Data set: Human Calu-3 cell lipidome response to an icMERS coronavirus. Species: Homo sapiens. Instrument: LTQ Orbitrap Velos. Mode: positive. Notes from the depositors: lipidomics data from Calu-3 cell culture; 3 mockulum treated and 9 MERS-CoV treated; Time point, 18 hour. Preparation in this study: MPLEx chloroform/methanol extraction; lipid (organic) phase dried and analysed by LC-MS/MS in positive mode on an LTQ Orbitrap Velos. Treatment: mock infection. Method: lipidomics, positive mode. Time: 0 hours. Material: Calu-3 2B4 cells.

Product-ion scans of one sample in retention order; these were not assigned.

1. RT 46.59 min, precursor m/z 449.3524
85.0223  28
99.0186  28
100.0453  16
101.0566  3
141.0506  79
142.0570  69
143.0536  16
149.0188  8
150.0077  5
151.0254  3
167.0408  3
289.1125  40
290.1621  100
291.1371  98
307.2751  6
308.2182  23
309.2029  24
391.4531  2
431.4809  7

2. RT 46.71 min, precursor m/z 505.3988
109.0482  2
122.9873  15
183.2043  4
196.9832  21
234.2224  3
263.1674  4
272.3424  7
277.1996  18
279.1570  9
359.4252  6
379.4050  14
393.2641  9
401.0773  4
417.3587  12
419.9804  3
429.4731  2
443.5215  8
445.4179  36
447.4830  19
459.5396  10
460.9302  8
462.4514  6
468.9051  4
475.5741  13
477.6686  6
487.4683  100
488.4628  6
496.9519  15

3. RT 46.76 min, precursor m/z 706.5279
124.9997  4
184.0734  100
185.0769  23
186.0777  10

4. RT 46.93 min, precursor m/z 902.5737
269.1932  21
287.0973  16
289.2520  8
401.8972  10
455.3495  71
456.3951  54
463.0625  11
469.4102  75
470.3939  100
574.1590  10
588.4407  12
603.7196  55
612.3336  27
620.4859  8
755.0059  9
767.4396  18
768.5858  9
782.7556  27
800.9910  11
813.6840  24
817.5688  59
820.8717  14
842.6640  10
843.6570  15
844.8173  16
882.4083  14
884.5645  31
885.7016  14

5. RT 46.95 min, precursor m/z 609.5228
169.1048  7
199.1646  5
208.0806  4
225.1917  10
227.1895  4
281.3050  31
293.3019  12
295.2550  5
355.1125  77
367.2541  6
371.1975  14
437.0504  7
477.5043  8
489.5341  5
493.5293  4
497.3922  7
510.5943  5
549.3763  37
551.4142  14
553.3267  26
563.8048  5
573.7864  5
574.7137  7
577.2598  5
590.8243  6
591.5331  100
592.5311  25
593.2953  8

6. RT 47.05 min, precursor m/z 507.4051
109.0663  4
139.0994  3
223.0872  4
235.1893  3
251.2676  5
253.1065  6
267.1723  3
271.2096  7
279.1928  4
283.1790  5
333.2925  3
335.2378  3
349.4112  3
382.3661  3
409.1967  3
413.6975  6
421.5042  3
445.5135  6
447.4381  14
448.5125  8
449.4633  9
450.1468  3
451.3607  4
471.5367  15
477.3388  3
489.5267  100
490.4922  14
498.9033  14

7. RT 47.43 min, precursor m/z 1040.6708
311.2372  2
506.5915  3
518.5397  4
536.6031  28
665.1273  3
673.6968  2
698.6028  8
860.7853  18
878.5519  5
977.4609  3
1022.0281  7
1022.8302  100

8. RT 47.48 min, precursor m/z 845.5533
265.2243  3
269.2572  3
407.3750  3
461.2368  11
505.2404  40
521.6154  3
559.4330  5
585.5412  100
660.7241  7
827.6293  4

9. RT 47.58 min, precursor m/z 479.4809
97.0921  9
109.0634  61
111.0932  46
123.0094  52
125.1390  55
127.0423  17
137.0626  36
139.1441  25
149.1314  10
151.0494  79
153.0515  22
165.1724  39
177.1578  8
179.2049  28
191.1912  20
193.1280  63
207.2214  23
221.2652  9
235.2979  9
249.3031  9
323.3893  7
417.3729  9
421.4138  8
433.4584  9
434.4199  12
448.2572  7
461.4903  100
462.5519  20

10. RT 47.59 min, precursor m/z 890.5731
146.0057  3
174.1897  4
184.0712  5
206.9041  4
244.8004  4
286.9900  100
287.9923  14
341.1229  5
369.6724  4
406.2561  4
414.1445  4
572.8235  4
658.1686  4
856.2316  4

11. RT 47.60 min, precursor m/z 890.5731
287.0154  100
287.9193  18
339.2600  16
351.3611  5
454.3593  5
469.3762  7
585.6718  26
591.6422  8
592.5320  4
606.3860  7
609.4233  7
616.4373  9
626.6819  4
634.3745  11
648.5150  5
668.6924  5
676.7835  5
717.7285  6
726.6984  6
728.7346  4
775.4661  8
789.6685  7
803.7033  15
819.6309  7
854.6761  5
871.8718  9
872.8507  24
881.9768  10

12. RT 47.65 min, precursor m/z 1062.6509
900.6536  100
901.7211  40
1043.7915  2

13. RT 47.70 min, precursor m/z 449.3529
85.0857  28
86.0376  13
99.0365  25
100.0572  10
141.0901  77
142.0595  59
143.0573  19
148.9545  52
149.9555  43
150.9423  17
166.9549  12
167.9690  10
169.0104  7
289.0770  39
290.1681  93
291.1562  100
307.1721  18
308.2207  51
309.1826  67
337.2762  3
413.3826  2
430.4918  3
431.4402  20

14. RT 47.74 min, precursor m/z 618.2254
165.0018  15
172.9382  7
177.0300  7
197.0932  11
227.0358  7
280.2066  7
296.1685  8
365.4397  10
395.2177  8
447.6556  7
459.4382  9
476.4137  7
477.4447  8
485.5033  8
520.4371  7
541.4951  14
542.4711  12
547.8777  8
555.3881  8
557.7237  18
559.6226  20
581.7087  18
582.7169  7
583.4915  11
584.9465  7
599.6092  77
600.6144  100
601.4992  30

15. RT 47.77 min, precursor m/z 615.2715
239.2026  34
240.2554  13
327.3319  10
340.0005  6
341.0758  6
342.0641  16
595.7360  3
596.6989  5
598.0868  100

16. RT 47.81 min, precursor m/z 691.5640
184.0732  100
185.0768  28
186.0776  11

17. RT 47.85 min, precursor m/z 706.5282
183.9884  100
184.9930  22
185.9923  11
688.5886  4

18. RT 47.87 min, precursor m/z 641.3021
157.0113  11
195.1313  12
267.3323  11
279.2495  8
283.2450  10
328.3774  29
341.3380  12
354.3439  21
355.3910  14
418.5138  9
469.4675  17
477.2654  9
517.5486  42
518.4470  10
529.5475  12
543.5942  14
566.5909  12
567.5234  10
580.6818  12
581.5933  22
583.5684  9
585.6120  51
595.8938  11
596.6436  12
603.6945  8
622.7612  40
623.7173  100
624.7076  54

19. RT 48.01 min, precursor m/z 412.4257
98.0542  5
104.9997  2
135.9260  2
163.1790  3
174.0842  3
175.1507  11
194.2036  3
218.2497  2
223.1867  5
228.1730  3
262.8314  3
265.2751  2
267.1740  2
291.2119  5
301.2520  18
308.2445  4
324.3666  5
332.1964  2
336.3006  5
352.3322  10
367.3792  3
369.4128  3
370.4007  2
376.2939  3
394.4298  92
395.4171  100
396.1581  3

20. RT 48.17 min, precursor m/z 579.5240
121.0550  4
123.1038  7
135.0414  11
136.0594  5
137.0753  10
149.0824  10
151.1145  9
152.0221  5
163.1269  7
165.1168  8
166.0559  4
221.1528  6
222.2077  5
239.1868  51
240.1732  41
241.1899  5
247.2010  19
248.1813  19
265.1908  94
266.1898  100
267.1667  14
321.3115  28
322.2536  34
323.3015  5
504.4982  25
505.4625  8
522.6011  7
561.4986  9

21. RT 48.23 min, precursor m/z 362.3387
92.9607  23
124.0683  8
128.9519  12
152.1771  10
160.0133  9
182.1085  10
185.1559  14
188.1706  20
189.0280  9
190.0349  11
221.2183  31
250.1616  21
270.3258  13
283.1630  10
287.0792  13
288.2571  21
299.2505  14
302.2293  16
307.2111  23
316.3676  11
319.3634  9
327.2831  35
330.3520  14
331.2934  17
343.0809  11
344.3164  100
345.2305  42
354.1399  14

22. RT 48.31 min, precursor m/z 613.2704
159.0506  2
239.1365  52
256.2233  2
269.2248  8
270.1712  5
271.2879  3
287.1769  4
288.2277  3
290.2952  3
307.2495  7
308.3207  6
327.2428  18
339.9496  23
341.2538  4
594.5478  11
596.0900  100
596.7966  3
597.9152  3

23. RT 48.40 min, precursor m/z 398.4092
107.9938  53
152.8813  49
170.1904  57
199.0749  55
217.2689  42
235.8321  47
245.1252  42
325.9773  50
380.3896  100

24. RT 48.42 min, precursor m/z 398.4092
145.0335  6
170.1691  5
171.1275  5
175.0955  7
202.0966  4
204.1981  6
256.1837  5
272.2326  7
287.1932  4
293.1743  7
296.3378  6
298.1657  6
299.2047  100
309.3670  9
320.1696  7
322.8239  4
335.2701  4
337.9550  7
339.6738  5
340.3972  9
342.3712  4
346.0681  10
352.4118  8
354.3292  7
363.3004  17
366.3837  12
380.3593  86
381.3403  44

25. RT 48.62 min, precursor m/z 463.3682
83.0415  11
85.1044  51
86.0907  25
99.0175  48
100.1379  35
141.0119  84
142.0176  59
155.1054  53
156.1247  46
165.0985  20
211.0908  20
289.2044  51
290.1694  100
291.1950  79
303.2696  23
304.1549  59
305.1898  75
307.2274  20
308.2152  31
309.1732  43
322.2886  24
323.2393  34
351.2181  56
397.4291  12
405.3091  11
427.4171  11
445.3939  86
446.2242  40

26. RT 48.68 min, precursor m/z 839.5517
184.1415  64
314.2878  14
387.2930  13
437.3489  11
475.3505  20
483.3550  21
501.2903  53
520.2828  18
553.9982  9
628.7066  39
640.6917  15
653.8875  25
654.5821  100
661.9263  9
697.6073  13
698.7632  16
741.5980  12
763.6792  9
765.4797  14
776.5731  12
779.5787  44
781.6176  22
792.6704  26
796.5992  17
807.9501  9
816.6910  17
821.6949  47
822.7574  42

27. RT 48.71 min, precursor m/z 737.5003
169.8481  5
176.8660  5
184.0730  100
185.0763  20
186.0771  9
188.2074  5
268.0447  4
268.0674  5
273.9361  6
404.1901  6
432.9414  5
439.1014  6
596.4719  8
600.5176  5
619.7925  4
619.8735  5
639.4456  8

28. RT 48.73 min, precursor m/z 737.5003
183.9986  69
185.0035  9
186.0281  19
255.3178  8
311.2288  6
357.3005  6
482.4214  47
483.5308  40
493.5064  6
539.2347  6
552.6248  100
590.8389  11
595.9040  9
596.6377  65
613.8510  8
625.7247  29
634.7449  6
638.4646  9
639.6429  37
640.8540  6
649.3759  6
677.6700  31
678.6950  18
679.5891  13
702.8152  8
706.8054  6
718.6219  13
719.7028  61

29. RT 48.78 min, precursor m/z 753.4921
124.9995  3
146.9816  100
147.9850  2
184.0732  71
185.0768  5
547.4706  23
548.4750  24
569.4536  30
570.4564  33
693.4426  5
694.4489  4

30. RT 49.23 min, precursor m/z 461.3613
85.0465  34
99.0474  37
113.0610  10
141.0581  67
148.9872  14
155.0788  66
166.9955  2
286.8033  2
288.0013  3
289.1453  100
303.1379  90
307.2058  38
321.2231  25

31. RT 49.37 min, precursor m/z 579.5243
121.0637  7
123.0137  8
135.0047  13
136.0252  5
137.0372  11
138.0237  6
149.0629  12
151.1015  9
152.0824  5
163.1496  8
165.0692  8
166.1015  6
221.1925  5
222.1859  5
237.2106  13
238.1997  8
239.2137  51
240.2020  40
247.2521  18
248.2093  16
265.2431  94
266.2448  100
267.2690  16
321.3102  27
322.3012  43
504.5721  31
505.5648  5
522.5723  6

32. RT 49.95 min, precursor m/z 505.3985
155.0814  3
181.0650  4
183.2110  3
193.1292  3
215.0479  5
283.3448  3
285.1863  3
323.2232  4
337.3936  2
363.4270  6
389.3477  5
406.1079  2
411.2908  4
429.4421  6
445.3240  26
447.5073  16
448.3680  3
449.3507  5
459.4647  4
460.2203  3
461.5382  7
463.4457  6
466.9507  4
469.6512  13
487.4908  100
488.5037  24
489.3400  5
497.1044  14

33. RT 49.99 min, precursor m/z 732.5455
183.9995  100
185.0075  19
185.9725  7
578.6001  10
714.7753  2

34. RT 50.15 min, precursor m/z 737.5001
124.9996  2
184.0731  100
185.0767  12
327.1736  3
639.4395  15

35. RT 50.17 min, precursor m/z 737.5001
183.9954  100
184.9675  10
481.3204  4
491.7999  2
552.7188  3
596.7677  3
639.6029  94
679.5855  23
718.6937  3
719.5784  8

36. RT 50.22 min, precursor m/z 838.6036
627.5720  17
651.5831  10
652.6400  16
653.5884  100
654.2440  3
780.6351  4

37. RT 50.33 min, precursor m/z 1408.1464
685.7226  3
686.7383  3
703.7583  87
704.6917  100
705.6779  20
717.7272  3
718.7118  4
886.7751  51
887.7537  71
888.7325  16

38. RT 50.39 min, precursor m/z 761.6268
95.0853  4
109.1010  4
111.1167  2
121.1012  2
123.1163  2
125.0000  2
135.1163  2
184.0733  100
185.0768  12
186.0777  4
237.2211  3
239.2363  2
265.2524  4
313.2743  2
324.2532  2
339.2903  2
341.3029  2
352.2850  2
577.5184  97

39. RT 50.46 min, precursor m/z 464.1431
105.0606  4
130.0037  5
147.0658  13
149.0448  28
149.0601  6
156.1033  5
184.0727  9
190.9707  5
193.0895  4
237.2113  5
271.3318  4
326.9861  7
341.0170  17
342.0194  15
343.0154  100
350.7849  4
359.0291  8
360.0286  11
361.0258  64
377.3239  4
431.0860  14

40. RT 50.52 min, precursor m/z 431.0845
311.2775  2
318.9742  3
320.9898  5
341.0266  16
342.0419  13
343.0262  100
344.0675  3
359.1129  2
360.1621  4
361.0362  20

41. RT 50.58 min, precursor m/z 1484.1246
703.6971  47
704.6965  42
717.6384  3
718.7960  4
727.6715  3
779.6675  4
780.6029  85
781.6716  89
794.6992  11
795.6355  8
887.8145  2
904.7075  2
963.6472  74
964.6520  100

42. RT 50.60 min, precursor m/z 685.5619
184.0102  95
502.5685  36
516.6022  5
626.5659  100

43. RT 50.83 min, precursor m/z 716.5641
184.0115  40
536.6046  22
554.5616  5
575.6818  20
657.8013  2
658.7184  3
697.6362  6
698.6398  100
699.7099  3

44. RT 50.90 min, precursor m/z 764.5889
183.9886  8
577.5848  6
578.6063  9
579.6019  43
623.5961  26
666.5677  7
706.6027  100

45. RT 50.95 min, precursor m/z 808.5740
183.9509  100
184.9584  22
186.0177  6
255.2093  12
623.5978  6
625.5985  2
654.6408  9
726.6113  10
749.7064  7
790.6899  2
791.6337  4

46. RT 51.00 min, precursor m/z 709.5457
124.9997  3
184.0733  100
185.0768  32
186.0776  21
187.0811  2

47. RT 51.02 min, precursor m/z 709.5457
183.9994  100
185.0002  33
185.9735  18
186.9327  2

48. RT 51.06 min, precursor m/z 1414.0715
706.7755  100
707.6060  85
708.5231  18
720.6455  12
721.6205  14
722.6142  3
889.6121  4
890.6605  6
1354.0760  4

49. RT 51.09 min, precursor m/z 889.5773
103.9234  4
184.0731  100
271.2393  5
289.2520  13
326.3976  4
341.3086  7
345.2782  18
376.3934  4
399.1051  4
461.2629  4
529.9118  4
556.6913  4
629.5485  15
658.2917  4
706.5355  5
708.2347  4
768.2864  4
794.7415  4
794.8666  4
870.3015  5

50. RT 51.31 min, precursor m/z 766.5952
146.9816  8
184.0731  100
185.0767  11
186.0774  3
561.4852  4
583.4691  13
625.5106  4
668.4581  2
707.4607  8

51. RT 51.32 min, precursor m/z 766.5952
183.9807  36
185.1094  5
186.0531  3
583.5576  20
597.6266  2
623.6600  7
624.5671  11
625.5912  100
668.6093  8
706.7468  7
707.5493  98
708.6122  85
748.6882  8
749.5814  4
